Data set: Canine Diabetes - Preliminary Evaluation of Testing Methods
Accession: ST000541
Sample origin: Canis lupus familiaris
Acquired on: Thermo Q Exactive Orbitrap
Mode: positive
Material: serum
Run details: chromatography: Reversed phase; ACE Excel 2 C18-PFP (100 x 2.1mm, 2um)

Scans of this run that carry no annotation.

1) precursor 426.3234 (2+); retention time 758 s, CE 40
68.771 13
87.081 17
89.060 100
89.065 13
103.075 30
109.980 17
172.752 16
234.241 15
296.799 14
308.226 14
562.153 18
756.524 18
828.789 17

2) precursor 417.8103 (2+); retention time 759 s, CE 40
59.049 100
87.401 10
89.060 17
135.802 10
228.124 11
229.193 10
322.727 11
323.708 11
692.537 12

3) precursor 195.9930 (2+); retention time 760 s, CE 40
51.940 41
67.935 23
68.943 55
72.937 52
84.938 18
85.945 23
102.948 67
113.964 56
119.951 15
120.959 16
125.964 74
126.972 23
131.951 15
131.974 56
142.967 18
143.975 22
144.983 18
149.962 73
153.959 21
155.974 100
167.972 26
178.990 25

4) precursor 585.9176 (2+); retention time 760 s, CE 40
89.060 100
101.096 9
103.075 32
104.663 8
105.077 8
110.591 8
119.850 7
130.038 8
133.085 16
147.102 15
159.138 14
176.137 8

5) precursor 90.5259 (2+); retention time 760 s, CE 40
62.291 74
68.697 71
78.290 69
83.527 74
85.814 100
98.328 77
100.952 71
127.263 78
139.245 76
164.312 69

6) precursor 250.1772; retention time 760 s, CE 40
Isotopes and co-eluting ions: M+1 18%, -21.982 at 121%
147.189 54
168.043 53
199.954 57
250.178 100

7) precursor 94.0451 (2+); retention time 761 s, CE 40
59.521 17
68.527 15
71.029 100
71.530 14
72.028 10
80.034 59
80.535 8
82.537 11
91.542 4

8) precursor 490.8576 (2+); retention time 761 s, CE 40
68.988 10
68.991 11
89.060 100
101.060 10
101.096 22
103.075 39
133.086 13
139.633 10
168.022 10
305.878 11
479.025 13

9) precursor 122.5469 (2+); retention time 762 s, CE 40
56.965 72
58.505 8
67.510 30
70.013 7
76.515 36
79.018 74
85.520 5
88.023 100
90.526 9
97.029 9
99.531 9

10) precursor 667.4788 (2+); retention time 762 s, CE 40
101.060 23
101.096 30
103.075 76
124.700 18
133.086 100
145.122 19
147.101 35
159.138 38
191.127 21
296.093 18
300.525 18
454.926 18
460.308 22
661.244 20
1008.566 23
1033.659 26

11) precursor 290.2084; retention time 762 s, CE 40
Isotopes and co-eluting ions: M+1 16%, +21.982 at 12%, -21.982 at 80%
59.058 63
73.593 72
76.320 56
85.681 60
95.260 56
101.158 67
104.271 70
106.967 66
111.250 69
116.300 75
117.405 61
290.207 100

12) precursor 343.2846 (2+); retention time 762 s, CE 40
62.440 11
79.893 10
82.065 15
86.097 48
88.112 11
125.000 22
184.073 100
264.269 67
358.942 11

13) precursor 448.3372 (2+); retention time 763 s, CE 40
73.424 71
73.722 66
79.649 63
80.745 71
85.101 81
89.060 86
133.086 92
172.276 69
266.644 70
480.461 90
483.331 79
508.099 76
531.118 85
548.356 73
594.690 100
617.511 71
832.049 87

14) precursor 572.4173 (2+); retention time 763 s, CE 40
87.044 7
87.081 5
89.060 100
92.077 8
101.060 8
101.096 22
103.076 28
117.091 4
133.086 25
145.122 6
147.101 6
159.138 21
161.116 6
184.073 8
191.126 7
203.165 9
205.144 5
291.324 4
595.417 4

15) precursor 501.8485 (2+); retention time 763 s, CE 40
89.060 100
101.096 29
124.292 24
159.138 36
306.789 24
361.272 43
405.305 29
456.449 27
711.447 46
725.463 35
769.478 58
813.516 45
871.548 46

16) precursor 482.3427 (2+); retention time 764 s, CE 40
68.043 19
75.957 19
87.044 19
89.060 100
102.260 18
103.075 27
109.796 19
166.553 19
173.025 16
212.936 18
272.196 18
417.419 21
470.500 18
771.395 20
780.829 21

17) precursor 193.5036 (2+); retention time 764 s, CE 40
58.066 21
68.943 12
84.937 20
92.076 46
99.636 12
102.605 12
102.948 80
109.093 11
110.439 13
110.793 14
114.491 11
117.043 14
125.964 57
135.044 61
143.975 72
155.974 100
178.991 21
201.684 11
213.725 11
282.511 12
317.169 12
359.278 11

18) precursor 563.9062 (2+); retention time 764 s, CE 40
82.982 6
87.044 14
89.060 100
90.063 6
92.861 6
93.896 6
98.552 6
101.059 11
101.096 14
103.075 25
125.291 8
133.086 25
136.533 6
147.101 10
159.138 13
177.111 8
207.896 6
322.582 7
344.293 7
386.283 7

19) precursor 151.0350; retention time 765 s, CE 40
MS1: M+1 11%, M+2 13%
78.999 7
88.004 71
97.009 100
106.015 12
111.020 11
115.964 23
116.972 8
133.975 16
138.980 5

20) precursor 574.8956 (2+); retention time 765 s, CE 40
89.060 100
99.133 23
174.488 24
187.107 30
197.349 20
202.876 26
918.664 29
1024.274 28

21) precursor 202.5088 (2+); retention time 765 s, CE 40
54.507 54
79.867 56
87.311 51
104.266 54
125.964 74
155.975 100
268.842 69

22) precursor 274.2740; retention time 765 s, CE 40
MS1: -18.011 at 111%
69.076 46
78.953 44
81.070 49
92.083 100
137.915 50
166.793 42
274.274 91

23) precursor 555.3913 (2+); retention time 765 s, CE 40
81.080 40
87.044 64
89.060 100
102.050 53
130.650 43
185.994 55
197.024 47
200.587 47
298.635 50
326.295 53
354.146 44
356.720 47
645.423 51
964.889 56

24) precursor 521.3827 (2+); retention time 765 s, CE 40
86.096 39
89.060 28
103.075 11
122.623 7
125.000 30
133.084 6
159.138 6
184.073 100
198.344 5
224.000 6
230.013 6
231.835 6
829.016 7
1013.965 7

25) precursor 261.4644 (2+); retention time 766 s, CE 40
51.224 68
52.218 71
54.868 72
71.858 76
89.308 71
115.340 76
140.363 78
141.878 69
155.974 100
373.263 78
389.580 83

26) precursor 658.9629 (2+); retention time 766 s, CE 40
103.075 57
122.883 58
133.086 100
248.516 60
311.005 65
345.005 50
655.065 60

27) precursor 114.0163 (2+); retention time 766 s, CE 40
59.521 9
62.024 4
68.526 5
71.029 100
71.530 5
74.060 6
80.034 46
82.537 20
90.000 9
91.001 12
99.006 12
100.006 8
121.966 7
123.964 4

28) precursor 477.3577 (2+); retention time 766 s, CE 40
71.650 9
87.044 14
87.210 11
89.060 100
103.076 70
115.111 10
133.085 16
145.563 11
147.102 19
159.138 50
200.800 14
249.170 11
538.466 12
599.336 11
820.433 15

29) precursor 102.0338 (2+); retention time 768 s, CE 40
56.965 23
59.061 15
60.045 100
61.040 13
61.048 5
67.510 8
76.515 13
79.018 7
88.023 9

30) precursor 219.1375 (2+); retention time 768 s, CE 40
50.855 9
74.999 10
75.026 13
80.437 10
91.058 15
93.036 20
119.086 12
121.102 11
128.797 12
155.933 13
186.029 14
186.528 13
203.143 100

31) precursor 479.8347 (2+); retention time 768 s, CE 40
76.907 48
85.797 63
89.060 100
89.338 44
169.537 65
256.561 51
384.871 61
725.455 59

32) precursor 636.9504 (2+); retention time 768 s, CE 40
89.060 100
98.404 16
101.097 16
103.075 21
117.317 15
133.085 27
140.383 15
201.268 16
217.309 17
231.695 15
787.495 19
805.877 18
914.877 18
1242.369 20

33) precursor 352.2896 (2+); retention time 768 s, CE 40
80.786 10
86.097 15
86.460 10
96.347 10
125.000 21
126.793 10
148.087 13
168.429 11
184.073 100
230.140 26
235.884 11
237.962 11
264.268 19
389.881 13

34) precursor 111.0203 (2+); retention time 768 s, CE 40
87.004 51
88.004 50
89.002 8
92.084 8
96.009 14
97.009 100
98.007 20
99.512 5
106.015 15
113.964 14
115.964 30
116.972 5
117.960 4
131.974 5
133.975 8

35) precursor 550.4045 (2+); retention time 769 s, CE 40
83.086 6
87.044 6
87.081 10
89.060 100
92.075 9
101.060 6
101.096 25
103.075 32
114.955 4
115.111 7
127.898 4
133.086 11
139.131 5
145.122 8
147.102 7
159.139 33
402.662 5
465.865 6
645.003 5
882.219 6
917.137 5
948.862 5

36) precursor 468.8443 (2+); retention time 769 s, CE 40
89.060 100
103.076 54
117.092 52
130.988 46
133.086 62
159.137 53
683.057 54

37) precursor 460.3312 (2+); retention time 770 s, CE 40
66.766 48
67.365 46
83.004 51
87.045 59
89.060 53
107.085 59
119.086 100
138.285 50
260.957 53
437.315 54

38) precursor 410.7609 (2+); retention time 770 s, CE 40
67.207 13
71.073 15
86.097 66
157.576 15
184.072 14
265.930 14
294.945 17
299.090 18
337.203 26
343.199 100
478.326 32
519.881 16
545.859 15
555.124 14
601.935 15

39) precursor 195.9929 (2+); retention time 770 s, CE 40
51.940 58
67.935 16
68.943 54
72.937 37
83.930 16
85.945 42
92.076 15
102.948 58
113.963 50
119.951 22
120.959 19
125.964 57
126.972 40
131.951 35
131.974 45
140.952 16
143.975 21
149.961 86
153.959 18
155.974 100
167.972 22
178.991 25

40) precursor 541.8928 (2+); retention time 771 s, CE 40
80.117 12
87.081 13
89.059 100
95.730 14
95.871 12
101.060 17
103.075 34
159.138 22
174.792 15
182.383 12
203.165 16
325.468 14
357.232 14
520.185 15
804.056 15

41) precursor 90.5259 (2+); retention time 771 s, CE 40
81.838 95
81.887 96
92.083 100
95.175 91
126.758 91
132.548 91
138.550 80
144.030 88

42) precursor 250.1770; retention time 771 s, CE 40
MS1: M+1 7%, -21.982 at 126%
145.070 20
157.996 22
224.154 23
250.178 100

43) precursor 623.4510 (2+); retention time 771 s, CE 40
87.044 9
89.060 100
92.664 7
101.060 11
101.096 10
103.075 33
109.520 5
117.091 5
125.657 6
133.086 26
147.102 12
159.138 12
389.937 6
541.191 6
690.458 7
860.232 6
1013.631 6
1135.245 6
1157.254 6

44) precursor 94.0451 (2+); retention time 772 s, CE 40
59.521 15
68.526 14
71.029 100
71.530 16
72.028 7
80.034 63
80.535 10
81.033 5
82.537 15

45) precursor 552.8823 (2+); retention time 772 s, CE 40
81.292 72
89.060 100
90.591 62
103.075 97
114.206 65
174.373 65
502.481 79
504.641 68

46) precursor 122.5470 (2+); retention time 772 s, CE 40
56.965 73
58.505 8
67.510 33
70.013 6
76.515 35
79.018 73
85.520 4
88.023 100
88.525 5
90.526 8
97.029 9
99.531 11

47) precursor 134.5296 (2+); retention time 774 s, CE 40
80.995 6
90.001 62
91.001 30
99.006 100
99.508 7
100.006 53
101.509 26
102.508 15
108.011 11
109.011 8
110.514 12
111.514 7
119.957 17
120.965 10
121.957 13
137.967 17
139.967 7

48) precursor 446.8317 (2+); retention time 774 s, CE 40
82.934 68
89.060 83
103.075 69
119.086 100
179.453 73
346.584 73
636.894 85
675.361 81
730.165 76
730.278 72
882.008 82

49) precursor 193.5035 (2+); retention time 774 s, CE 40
58.065 23
61.358 11
84.938 20
102.948 100
120.958 13
125.964 84
135.044 69
143.975 66
155.974 98
157.831 11
200.344 9
253.761 10
333.530 10
363.139 10

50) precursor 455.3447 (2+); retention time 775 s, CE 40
89.060 100
103.076 34
159.138 24
205.142 16
228.693 17
283.893 19
640.506 19
744.548 18

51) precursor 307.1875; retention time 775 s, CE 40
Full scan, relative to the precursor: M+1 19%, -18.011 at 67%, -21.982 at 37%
93.875 53
141.995 57
159.085 56
210.921 100
220.906 74
260.885 60
307.184 95

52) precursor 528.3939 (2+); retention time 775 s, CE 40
73.029 6
85.101 25
87.044 10
87.081 8
89.060 100
91.684 5
101.059 8
101.096 8
103.075 35
115.112 6
118.009 4
133.086 32
139.142 5
147.102 6
159.137 16
177.113 9
191.128 6
217.545 5
387.278 5
511.381 20
512.380 8
659.346 6

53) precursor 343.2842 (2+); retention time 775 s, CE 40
57.070 9
82.065 10
86.096 48
125.000 25
129.402 8
184.073 100
264.267 62
504.938 9

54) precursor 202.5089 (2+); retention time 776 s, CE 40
50.441 57
56.778 52
59.202 49
74.829 51
83.417 54
84.960 48
114.658 56
117.488 60
125.964 100
178.991 55
250.085 65
347.122 66

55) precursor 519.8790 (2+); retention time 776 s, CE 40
86.096 42
98.984 6
104.107 5
125.000 29
184.073 100

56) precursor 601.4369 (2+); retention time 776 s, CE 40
87.044 10
89.060 100
92.076 25
101.059 20
101.096 12
103.076 32
115.112 5
133.086 8
145.123 6
147.102 8
154.728 5
159.139 22
162.052 5
218.749 6
300.946 5
340.335 7
357.694 6
423.774 6
441.667 6
454.646 6
530.445 6
1019.473 8

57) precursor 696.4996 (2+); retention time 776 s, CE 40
102.569 76
103.076 83
103.364 62
112.981 64
121.446 62
133.086 100
136.925 77
173.804 65
177.113 66
314.855 80
878.589 74

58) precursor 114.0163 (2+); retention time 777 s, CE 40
59.521 9
68.526 8
71.029 100
71.530 8
74.060 6
80.034 55
82.537 22
90.001 9
91.001 10
99.006 15
100.006 10
121.966 6
123.964 5

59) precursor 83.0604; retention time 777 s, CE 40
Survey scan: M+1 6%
74.096 15
83.060 100

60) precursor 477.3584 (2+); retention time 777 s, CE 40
74.047 52
78.618 64
89.060 100
98.188 53
109.020 55
177.146 57
196.793 57
404.507 73
539.439 65

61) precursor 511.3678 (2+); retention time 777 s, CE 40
89.060 98
103.075 100
108.532 56
150.175 56
165.503 50
292.122 53
334.359 58
673.772 62

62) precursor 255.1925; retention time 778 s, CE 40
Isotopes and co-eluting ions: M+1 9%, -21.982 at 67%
67.647 8
78.148 8
104.715 10
108.038 9
118.232 9
221.963 9
255.193 100

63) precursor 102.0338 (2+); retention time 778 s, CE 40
56.965 16
59.061 16
60.045 100
61.040 10
61.048 5
67.510 8
76.515 7
79.018 5
88.023 5
